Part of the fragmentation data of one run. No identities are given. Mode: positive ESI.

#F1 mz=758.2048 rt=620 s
**big peaks [33-100%]** 186.1263,754.7503,754.8502,755.1768,755.5381,755.8492
**mid-size peaks [8-33%]** 215.1604,255.1578,264.1772,546.3608,583.3879,726.1639,754.9442,756.5007

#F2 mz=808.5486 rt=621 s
**big peaks [33-100%]** 804.5464,808.5519
**mid-size peaks [8-33%]** 320.8792,546.4009,559.5211,759.5156,760.5145,788.8633,789.2171,804.2084,804.8840,805.2036,806.5831,806.8788

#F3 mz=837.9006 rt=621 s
**big peaks [33-100%]** 837.9013
**mid-size peaks [8-33%]** 778.5383,793.6011,835.5859,836.2452
**small peaks [0-8%]** 159.0827,286.8809,562.2844,725.8261,745.1727,795.5468,805.2107,833.5385,835.2095

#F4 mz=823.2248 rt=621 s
**big peaks [33-100%]** 823.2297
**mid-size peaks [8-33%]** 117.0937,759.5159,774.5199,803.8857,819.2312,819.5549,821.2529,821.5714
**small peaks [0-8%]** 158.0960,175.1329,553.3749,751.4843,816.5597

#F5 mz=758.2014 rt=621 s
**big peaks [33-100%]** 99.0805,254.1772,349.9160,607.4037,622.4205,701.5112,754.8529,755.1840,755.5310,758.2104
**mid-size peaks [8-33%]** 526.3659,726.5007,752.8769,756.4888

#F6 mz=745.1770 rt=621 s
**big peaks [33-100%]** 745.1768
**mid-size peaks [8-33%]** 725.4996,725.8380,726.1609
**small peaks [0-8%]** 101.0961,157.1134,215.1507,364.2432,621.4163,726.8333,740.8322,741.1655,741.5229,743.5292

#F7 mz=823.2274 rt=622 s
**big peaks [33-100%]** 823.2241
**mid-size peaks [8-33%]** 769.5283,774.5295,818.8790,821.2490,821.5750
**small peaks [0-8%]** 286.8565,634.4025,740.1824,774.8742,783.0501,819.5287,820.8641,821.5193

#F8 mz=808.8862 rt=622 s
**big peaks [33-100%]** 808.8907
**mid-size peaks [8-33%]** 551.3843,681.4796,774.9103,780.6956,789.2056,789.5412,789.8730,804.5438,804.8752,806.2182,806.8983,807.0594,807.2432

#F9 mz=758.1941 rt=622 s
**big peaks [33-100%]** 322.7273,380.2431,447.3058,516.8535,695.0390,719.5122,737.5075,738.5041,754.2587,754.8600,755.1871,755.5109,755.8372,758.1951

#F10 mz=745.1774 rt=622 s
**big peaks [33-100%]** 745.1782
**mid-size peaks [8-33%]** 725.4941,725.8281,741.1784,743.5209
**small peaks [0-8%]** 117.0935,247.8346,273.1879,389.2573,503.3160,703.9728,729.7479,741.5092,743.1968

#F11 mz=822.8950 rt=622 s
**big peaks [33-100%]** 822.8912
**mid-size peaks [8-33%]** 820.2077,821.2338
**small peaks [0-8%]** 117.0887,700.2507,725.8293,737.4892,744.8425,751.5610,757.5115,764.8704,792.4106,818.8917,820.5410

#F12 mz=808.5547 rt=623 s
**big peaks [33-100%]** 808.5492
**mid-size peaks [8-33%]** 281.1746,726.4962,750.8018,789.2086,804.5339,804.9569,805.3660,805.5456,806.5725,806.8954
**small peaks [0-8%]** 598.4097,749.5004,805.0587

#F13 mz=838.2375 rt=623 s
**big peaks [33-100%]** 838.2377
**mid-size peaks [8-33%]** 796.5430,835.5771,835.9227,836.2521,836.5859
**small peaks [0-8%]** 344.9317,360.2362,447.2857,496.8284,759.5224,759.5675,765.5388,798.5283

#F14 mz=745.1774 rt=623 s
**big peaks [33-100%]** 745.1770
**mid-size peaks [8-33%]** 741.1774,743.5330
**small peaks [0-8%]** 99.0790,267.1725,725.5011,725.8326,726.1617,737.5095,741.5209,741.8380,742.2852,742.8386,743.1896

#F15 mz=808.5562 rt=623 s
**big peaks [33-100%]** 808.5533
**mid-size peaks [8-33%]** 804.2169,804.5393,804.8997,805.2137,806.5674
**small peaks [0-8%]** 137.1060,301.8624,390.2522,460.7986,725.5291,759.5439,774.8543,789.5422

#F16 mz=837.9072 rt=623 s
**big peaks [33-100%]** 837.9048
**mid-size peaks [8-33%]** 833.5406,833.8882,835.9161
**small peaks [0-8%]** 173.0777,237.1084,259.0624,584.3845,725.8422,726.1653,751.1547,759.5240,788.8709,835.2286

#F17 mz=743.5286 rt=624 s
**big peaks [33-100%]** 740.1709,740.5056,740.8405,741.1754
**mid-size peaks [8-33%]** 741.5118,741.8229
**small peaks [0-8%]** 117.0892,409.2711,583.8890,593.3898,619.4027,725.4990,725.8237,735.4801

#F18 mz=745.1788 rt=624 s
**big peaks [33-100%]** 745.1781
**small peaks [0-8%]** 99.0811,117.0942,175.1328,305.8676,525.3482,725.4829,725.8340,741.1800,741.5140,741.8500,742.8494,743.1780,743.5220

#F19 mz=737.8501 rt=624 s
**big peaks [33-100%]** 117.0907,364.2436,437.2801,437.7779,438.2923,496.3311,734.0259,734.8407,735.1638,735.4951,736.1597
**mid-size peaks [8-33%]** 108.0900,410.2754,503.3276

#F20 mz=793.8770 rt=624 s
**big peaks [33-100%]** 789.8707,793.8773
**mid-size peaks [8-33%]** 735.8373,774.1914,783.3472,786.5323,788.8729,789.4470,789.5377,790.2029,792.2426
**small peaks [0-8%]** 255.1577,532.9161,774.8749

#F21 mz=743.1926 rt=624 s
**big peaks [33-100%]** 740.1714,740.5036,740.8467,741.1770
**mid-size peaks [8-33%]** 215.1488,737.4968,740.2438,743.1890
**small peaks [0-8%]** 408.3328,621.4319,680.4548,686.4572,726.1528,735.4894

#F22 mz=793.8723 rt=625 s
**big peaks [33-100%]** 789.8748,793.8762
**mid-size peaks [8-33%]** 676.7072,774.1971,774.5291,774.8550,789.5469,790.1979,790.5392,790.8798,791.8922
**small peaks [0-8%]** 419.9733,501.0910,763.5193

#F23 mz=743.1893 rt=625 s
**big peaks [33-100%]** 740.1620,740.5063,740.8351,741.1727
**mid-size peaks [8-33%]** 108.0852,117.0896,166.1262,247.8296,302.2071,619.4050,679.4492,690.4681,725.4919,741.5078

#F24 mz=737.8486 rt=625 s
**big peaks [33-100%]** 99.0823,175.1324,389.2524,408.2592,409.7659,438.2927,438.7724,495.8262,525.3474,677.4407,734.8127,735.1569,735.4934,736.1918

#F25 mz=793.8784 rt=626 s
**big peaks [33-100%]** 793.8790
**mid-size peaks [8-33%]** 117.0916,774.1882,789.5402,789.8715,790.5436,792.1992
**small peaks [0-8%]** 455.3167,740.8442,774.8550,789.2272,790.2194,791.7598,791.8895

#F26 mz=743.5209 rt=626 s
**big peaks [33-100%]** 740.1770,740.5025,740.8415
**mid-size peaks [8-33%]** 389.2507,475.3340,525.3354,621.4225,656.6891,694.6893,725.4993,738.4968,739.8900,740.2671,743.5207

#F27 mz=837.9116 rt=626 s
**big peaks [33-100%]** 837.9014
**mid-size peaks [8-33%]** 564.3959,760.8551,835.9216,836.2537
**small peaks [0-8%]** 136.0876,278.9486,349.1930,526.8491,531.3914,574.3862,725.4778,726.1648,759.5026

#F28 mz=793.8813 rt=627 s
**big peaks [33-100%]** 793.8770
**mid-size peaks [8-33%]** 774.2016,774.5319,789.8688,790.2080,790.5412,792.2220
**small peaks [0-8%]** 518.3479,744.8443,745.5048,774.8555,775.1970,789.5399,791.8956

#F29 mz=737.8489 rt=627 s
**big peaks [33-100%]** 247.8300,267.1724,300.1474,302.2100,341.2142,379.2380,447.2950,467.3168,525.3524,563.3763,641.4341,734.8366,735.1630,735.8233

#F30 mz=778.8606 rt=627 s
**big peaks [33-100%]** 774.5295,774.8666,775.2001,775.5372,778.8563
**mid-size peaks [8-33%]** 186.1216,725.5042,759.5173,759.8561,775.8624
**small peaks [0-8%]** 117.0888,399.2546,487.3320,775.0234

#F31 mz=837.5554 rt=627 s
**big peaks [33-100%]** 837.5670
**mid-size peaks [8-33%]** 117.0911,177.1236,651.4174,760.1846,778.8524,796.4826,807.9045,834.5538,835.2346,835.5925
**small peaks [0-8%]** 257.1222,313.1960,781.0193

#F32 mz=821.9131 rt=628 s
**big peaks [33-100%]** 117.0896,206.1445,286.1864,478.4178,621.4169,745.1736,763.8776,783.3132,818.2239,818.5180,818.9164
**mid-size peaks [8-33%]** 211.0924,331.2229,467.8135

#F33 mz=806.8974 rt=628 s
**big peaks [33-100%]** 759.8428,802.5262,802.8828,803.2065,803.5378,803.8776,804.2120,804.5477,806.8970
**mid-size peaks [8-33%]** 603.4088,736.1366,760.5203,804.8817,805.2234

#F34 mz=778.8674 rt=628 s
**big peaks [33-100%]** 774.8694,775.1985,778.8654
**mid-size peaks [8-33%]** 725.4910,759.5167,759.8604,760.2034,774.5266,775.5284,775.8575,777.2178
**small peaks [0-8%]** 774.9441,776.0255,776.5520

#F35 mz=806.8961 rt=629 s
**big peaks [33-100%]** 540.2455,759.8555,760.1954,803.1973,803.5425,803.8919,804.2122,804.5560
**mid-size peaks [8-33%]** 227.0633,722.4792,745.1835,782.0768,802.8647,804.8956

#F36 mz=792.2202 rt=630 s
**big peaks [33-100%]** 788.8663,789.2067
**mid-size peaks [8-33%]** 355.6550,389.2534,554.3640,621.4219,700.7708,744.8405,745.1987,759.8713,788.2051,789.5441,789.8582,790.0326

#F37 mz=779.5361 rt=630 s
**big peaks [33-100%]** 779.5319
**mid-size peaks [8-33%]** 117.0924,233.1740,726.1970,754.5041,759.5150,759.8448,760.1807,762.2711,776.0373,776.5436,776.8750,777.5603,777.8914
